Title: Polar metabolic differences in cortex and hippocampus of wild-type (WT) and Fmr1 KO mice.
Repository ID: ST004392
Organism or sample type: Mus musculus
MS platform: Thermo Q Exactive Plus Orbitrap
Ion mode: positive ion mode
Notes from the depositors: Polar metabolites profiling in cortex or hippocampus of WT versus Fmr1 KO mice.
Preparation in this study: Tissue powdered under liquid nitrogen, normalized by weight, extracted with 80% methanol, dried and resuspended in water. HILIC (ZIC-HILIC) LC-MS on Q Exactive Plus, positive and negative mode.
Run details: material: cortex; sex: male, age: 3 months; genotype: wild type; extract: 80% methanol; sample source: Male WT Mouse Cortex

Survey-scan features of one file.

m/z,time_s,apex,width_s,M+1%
133.032,353,7.5e6,19,8
248.149,353,3.2e6,27,14
104.053,353,2.5e6,13,5
141.066,353,1.3e6,23,-
307.044,354,4.3e6,37,-
123.055,354,2.8e6,138,-
575.124,354,1.0e6,29,-
473.178,356,1.2e6,17,24
291.070,357,7.1e6,37,11
188.071,360,1.2e7,19,12
205.097,360,6.0e6,19,-
74.097,361,7.9e6,7,4
112.051,361,6.4e6,7,-
171.149,361,5.4e6,157,-
158.096,361,4.1e6,6,11
157.079,361,3.4e6,6,7
111.092,361,3.3e6,4,6
144.982,361,3.2e6,6,-
155.154,361,3.2e6,6,-
172.060,361,2.6e6,23,7
114.066,361,1.9e6,108,5
104.107,361,1.7e6,6,-
185.111,361,1.5e6,6,-
130.159,361,1.2e6,46,-
215.154,363,3.0e6,6,13
189.087,364,1.0e7,24,8
130.050,364,7.1e6,32,6
84.045,364,2.1e6,20,-
171.113,364,1.5e6,104,-
512.174,364,1.3e6,17,26
211.069,364,1.0e6,20,10
138.055,366,3.0e7,19,7
201.087,366,2.9e6,23,10
245.161,366,1.8e6,26,-
266.075,373,1.4e6,29,9
487.178,374,1.3e7,17,20
282.120,374,4.6e6,19,12
224.128,374,1.9e6,263,14
112.051,377,3.4e7,20,5
244.093,377,9.9e6,20,10
157.061,377,2.9e6,9,-
139.050,377,1.5e6,19,9
187.037,379,2.2e6,20,5
215.154,380,9.3e5,6,-
113.000,383,4.2e6,20,-
157.061,383,3.5e6,12,6
209.019,383,1.0e6,22,-
224.113,384,2.1e6,25,9
148.097,386,1.4e6,19,7
203.139,386,8.2e5,25,10
104.071,387,4.9e6,22,5
130.086,392,5.8e6,19,8
204.087,392,1.8e6,35,9
213.098,392,1.2e6,133,-
149.023,392,1.1e6,145,-
186.076,392,9.0e5,35,-
170.092,393,4.3e6,38,-
84.081,393,1.3e6,19,8
124.087,396,8.5e5,22,-
118.086,398,2.0e7,17,-
72.081,398,8.9e6,17,5
113.108,398,2.7e6,84,-
244.079,398,1.9e6,19,8
175.071,398,8.0e5,20,-
166.072,400,1.5e6,22,8
88.076,405,2.9e6,22,-
284.099,408,5.4e6,22,11
189.073,408,8.3e5,19,-
116.071,409,1.2e8,10,-
152.057,409,9.9e6,13,6
70.066,409,7.8e6,10,-
162.112,411,2.1e7,4,-
198.089,412,1.3e7,22,6
241.154,412,7.6e6,23,13
116.066,412,1.1e6,10,-
146.165,412,1.1e6,71,-
70.066,413,9.3e6,10,7
306.081,413,4.3e6,23,11
322.055,413,2.5e6,23,-
116.074,413,9.5e5,19,-
117.074,415,8.2e6,6,2
163.116,415,7.4e6,7,-
136.076,415,4.3e6,7,-
116.067,415,9.8e5,17,-
160.097,415,8.9e5,19,-
116.076,416,8.8e5,9,-
231.170,418,3.5e6,22,12
165.055,419,5.8e6,9,11
136.076,421,7.5e6,14,-
119.049,421,1.8e6,20,13
182.081,422,1.7e7,19,10
229.155,422,3.1e6,20,13
123.044,422,2.9e6,17,9
147.044,422,1.6e6,17,-
165.054,423,5.6e6,9,11
162.104,423,1.7e6,20,-
146.081,425,3.5e6,10,8
88.076,426,2.8e6,19,-
143.082,426,1.7e6,17,-
161.092,426,1.5e6,16,-
91.055,426,1.5e6,22,-
190.144,426,1.2e6,19,-
234.077,426,1.2e6,55,-
144.065,426,8.9e5,14,-
250.051,426,8.0e5,46,-
100.076,426,7.5e5,17,-
113.108,428,1.8e6,56,-
147.121,429,5.6e6,13,-
164.119,429,9.2e5,17,-
162.124,429,8.5e5,14,-
162.105,431,3.6e6,20,-
122.081,431,1.5e6,19,-
385.128,432,3.3e6,19,15
162.112,434,5.2e8,14,8
160.133,434,1.6e7,20,8
163.110,434,2.0e6,19,-
102.092,434,1.6e6,19,-
146.118,435,7.6e7,20,0
162.120,436,2.8e6,19,-
87.045,436,8.3e5,43,-
147.121,438,5.1e6,14,3
175.108,439,4.8e6,16,7
173.092,439,9.2e5,20,-
166.053,444,1.2e6,14,-
574.094,445,3.3e6,20,20
157.080,446,1.5e6,6,-
276.144,446,1.3e6,14,12
247.058,451,2.2e6,15,7
269.039,451,7.5e5,14,-
168.077,452,1.6e6,15,8
259.092,454,9.6e5,15,11
241.129,455,4.7e6,15,10
98.985,455,2.0e6,36,-
277.089,455,1.2e6,15,12
118.086,457,6.9e6,45,-
201.016,457,2.0e6,16,-
300.165,457,9.6e5,16,13
74.097,458,2.9e6,30,-
205.068,460,1.6e6,14,7
248.113,460,9.3e5,16,-
88.076,462,3.1e6,32,6
191.103,465,4.2e6,16,8
380.112,465,2.0e6,19,17
666.132,467,5.5e6,17,26
133.080,467,2.1e6,4,-
280.092,467,1.5e6,16,10
332.095,467,1.4e6,16,-
90.055,467,1.1e6,4,-
336.087,468,2.4e6,11,11
174.087,468,1.5e6,14,-
333.569,468,1.1e6,16,-
768.122,468,1.0e6,29,28
274.092,470,4.9e6,14,14
74.061,470,9.9e5,9,-
688.970,470,7.8e5,9,-
310.113,471,4.2e6,14,17
292.102,471,2.7e6,16,15
184.073,471,2.1e6,20,-
258.110,472,4.2e8,19,9
104.107,472,1.3e7,14,-
118.086,472,5.2e6,37,-
362.083,472,1.9e6,14,-
255.145,472,1.3e6,14,-
102.055,472,1.2e6,16,-
133.074,474,9.7e6,6,-
120.066,474,4.9e6,13,4
284.106,474,1.0e6,23,-
125.000,474,8.3e5,14,-
133.080,475,6.1e7,10,-
258.099,475,2.8e6,17,-
258.124,475,2.6e6,19,-
259.107,475,1.7e6,17,-
114.066,477,9.7e6,9,-
156.077,477,3.0e6,16,-
132.059,477,1.6e6,16,-
74.061,477,1.3e6,10,-
332.561,477,9.3e5,20,-
132.067,478,2.2e6,34,-
515.213,478,2.0e6,14,23
110.072,478,1.2e6,17,-
132.071,480,1.1e7,16,-
104.107,480,9.3e6,9,8
90.055,481,3.7e7,13,-
389.179,481,7.5e6,17,13
136.062,481,2.6e6,34,-
695.132,481,1.1e6,9,-
343.164,481,8.9e5,18,-
348.070,482,4.9e7,30,11
132.069,482,4.7e6,18,-
132.060,482,3.7e6,7,-
132.092,484,3.8e6,13,-
134.077,484,9.9e5,30,-
132.073,485,1.5e7,16,-
664.116,485,3.8e6,33,-
132.062,487,5.3e6,8,-
132.085,487,3.4e6,24,-
91.059,487,1.6e6,28,-
132.066,488,2.3e6,21,-
132.082,489,1.4e7,31,-
132.093,489,4.6e6,18,-
132.027,489,2.0e6,16,-
90.055,491,4.0e7,14,-
479.139,491,3.7e6,23,19
525.285,492,1.4e6,7,-
87.056,492,1.1e6,30,-
132.077,494,2.0e9,31,5
263.146,494,3.8e7,20,8
133.074,494,2.2e7,23,-
84.045,495,4.9e6,6,-
114.066,497,2.1e7,27,5
264.143,497,8.8e5,21,-
147.076,499,7.2e7,7,-
132.072,499,1.6e7,11,-
665.118,499,1.1e6,31,-
115.050,499,1.1e6,27,-
90.055,501,4.0e7,11,-
217.129,502,1.6e6,18,-
132.073,504,1.2e7,7,-
128.018,505,5.0e6,7,-
147.069,505,1.3e6,7,-
130.044,505,9.8e5,7,-
133.080,506,5.3e7,7,-
129.066,506,8.1e6,14,7
101.071,506,5.1e6,7,5
104.071,506,3.3e6,6,-
261.144,506,2.3e6,18,16
132.060,506,2.1e6,6,-
83.061,506,1.1e6,16,-
130.054,506,9.9e5,14,-
230.096,506,8.2e5,14,-
126.016,506,8.0e5,4,-
147.076,508,2.2e8,11,6
84.045,508,4.5e7,11,-
148.073,508,1.4e6,16,-
126.017,508,1.0e6,6,-
130.050,509,1.9e8,16,6
522.120,509,1.7e6,13,20
146.092,511,9.4e6,11,6
101.071,511,4.6e6,8,-
108.012,511,3.8e6,16,-
127.021,511,1.6e6,17,-
147.082,511,1.5e6,11,-
110.027,511,1.1e6,14,-
751.095,511,9.5e5,11,-
647.134,511,7.7e5,11,-
126.022,512,1.9e8,17,2
104.071,512,4.6e7,6,-
251.036,512,1.3e7,13,5
501.066,512,4.6e6,13,13
85.048,512,2.1e6,18,7
376.051,512,1.9e6,13,-
148.060,513,1.1e7,4,-
626.080,513,2.6e6,11,13
148.080,515,7.6e6,7,-
134.045,515,2.1e6,6,-
126.017,515,1.1e6,13,-
126.026,515,9.8e5,17,-
190.071,516,1.4e6,20,-
87.044,518,4.4e7,8,7
74.097,518,2.5e6,27,-
86.061,519,4.2e7,6,-
110.072,519,1.3e6,18,-
683.134,519,7.6e5,18,25
87.044,521,6.8e7,8,5
523.104,521,9.6e5,11,22
104.071,522,1.8e8,21,5
86.061,522,6.3e7,8,-
102.055,522,5.1e6,8,-
227.114,523,7.2e6,21,11
308.091,525,6.8e7,25,11
156.077,525,4.3e6,21,-
179.048,525,2.2e6,23,-
184.064,525,1.4e6,30,-
233.059,525,7.5e5,25,-
250.093,526,9.7e5,18,-
104.071,528,1.8e8,7,5
87.045,528,7.5e7,14,4
399.144,528,1.1e7,17,16
105.068,528,7.9e5,21,-
86.061,529,6.3e7,10,5
80.050,529,1.1e6,24,-
330.073,530,8.4e5,17,-
110.072,532,2.6e6,13,-
106.050,532,1.7e6,17,-
86.097,533,1.4e6,21,10
84.045,535,4.3e7,10,-
262.050,535,3.6e6,30,-
184.073,536,3.6e8,24,5
87.045,536,4.4e7,6,-
156.077,536,1.5e7,11,-
216.063,536,5.4e6,23,7
367.139,536,5.0e6,11,12
178.123,536,1.3e6,28,-
185.071,536,1.2e6,25,-
198.053,536,8.9e5,24,-
176.055,537,3.0e7,27,7
149.064,537,1.1e7,24,2
125.000,537,2.0e6,25,-
184.084,539,8.1e5,27,-
148.060,540,1.9e8,18,6
158.045,540,1.6e7,24,8
102.055,540,1.4e7,23,5
88.040,540,8.7e6,27,3
116.034,540,3.6e6,14,-
184.067,540,3.1e6,18,-
98.985,540,2.6e6,58,-
106.050,540,2.2e6,13,-
135.048,540,1.4e6,30,17
198.037,540,1.4e6,17,-
149.057,540,7.8e5,23,-
84.045,542,4.1e7,13,-
118.086,542,4.0e6,8,-
159.076,543,6.2e6,8,7
249.054,543,1.4e6,21,-
148.054,543,1.3e6,21,-
134.045,544,3.3e7,27,-
118.061,544,6.5e6,16,4
147.076,544,6.3e6,13,-
148.065,544,9.7e5,20,-
156.077,546,2.8e7,16,7
241.129,546,1.3e7,18,14
110.072,546,7.8e6,18,6
176.103,546,5.7e6,18,7
223.119,546,2.0e6,17,12
159.076,547,6.0e6,9,8
144.066,547,1.8e6,18,-
428.036,549,1.3e7,23,11
162.076,549,3.7e6,17,6
489.114,550,6.1e6,20,16
74.024,550,1.7e6,24,-
147.076,552,6.8e6,10,-
112.051,554,9.1e5,20,-
276.119,556,2.2e7,16,11
204.087,556,1.3e6,19,12
232.129,557,4.1e6,17,10
212.043,557,2.5e6,20,5
275.052,557,2.1e6,16,9
109.076,557,1.6e6,20,8
138.055,557,8.7e5,20,-
126.103,559,3.3e6,19,7
325.043,559,1.6e6,17,-
608.089,559,1.1e6,20,22
192.032,564,3.8e6,24,6
146.027,564,2.2e6,23,6
118.086,567,5.1e6,31,-
277.139,567,2.4e6,17,12
142.026,572,1.6e7,10,-
231.097,572,1.4e6,22,11
490.073,572,9.6e5,17,15
349.054,573,3.1e6,20,11
137.046,575,3.8e6,22,6
283.045,575,3.2e6,17,5
233.149,582,2.1e6,26,11
132.077,583,1.6e7,6,5
118.086,585,4.6e6,29,-
144.982,586,1.3e6,16,-
112.051,586,9.8e5,27,-
104.107,587,6.8e6,6,-
233.113,592,3.2e6,20,10
223.075,592,1.6e6,17,10
621.569,592,8.6e5,24,-
104.107,593,8.2e7,4,-
258.110,595,2.3e6,7,-
324.059,595,1.9e6,26,10
162.112,595,9.2e5,6,-
132.077,596,3.0e7,7,5
447.067,596,1.4e6,19,16
260.197,597,1.8e6,19,14
437.133,597,1.5e6,23,18
710.221,597,1.3e6,40,-
508.003,600,2.5e6,23,12
710.077,600,1.5e6,40,-
316.079,600,1.2e6,16,12
213.098,600,9.0e5,126,-
709.934,602,1.7e6,49,-
709.791,602,1.1e6,50,-
621.318,602,9.6e5,36,-
118.086,605,3.7e6,7,-
359.085,605,2.7e6,17,12
205.155,605,1.7e6,17,10
621.444,605,1.1e6,43,-
104.107,606,2.6e8,21,0
105.111,606,1.5e7,23,3
203.053,606,1.9e6,14,7
710.364,606,7.9e5,30,-
422.036,606,7.3e5,20,-
405.009,609,2.2e6,21,12
212.095,610,1.1e7,128,-
327.080,613,4.5e6,26,12
343.054,613,1.3e6,27,-
291.130,613,1.1e6,17,11
157.079,616,1.5e6,6,-
152.057,617,3.9e6,21,6
364.065,619,1.2e7,21,11
631.170,620,1.6e6,23,-
158.045,623,7.8e5,23,-
305.098,625,2.6e7,23,12
148.060,625,1.7e7,26,6
350.155,625,8.7e6,23,13
175.144,625,1.8e6,19,9
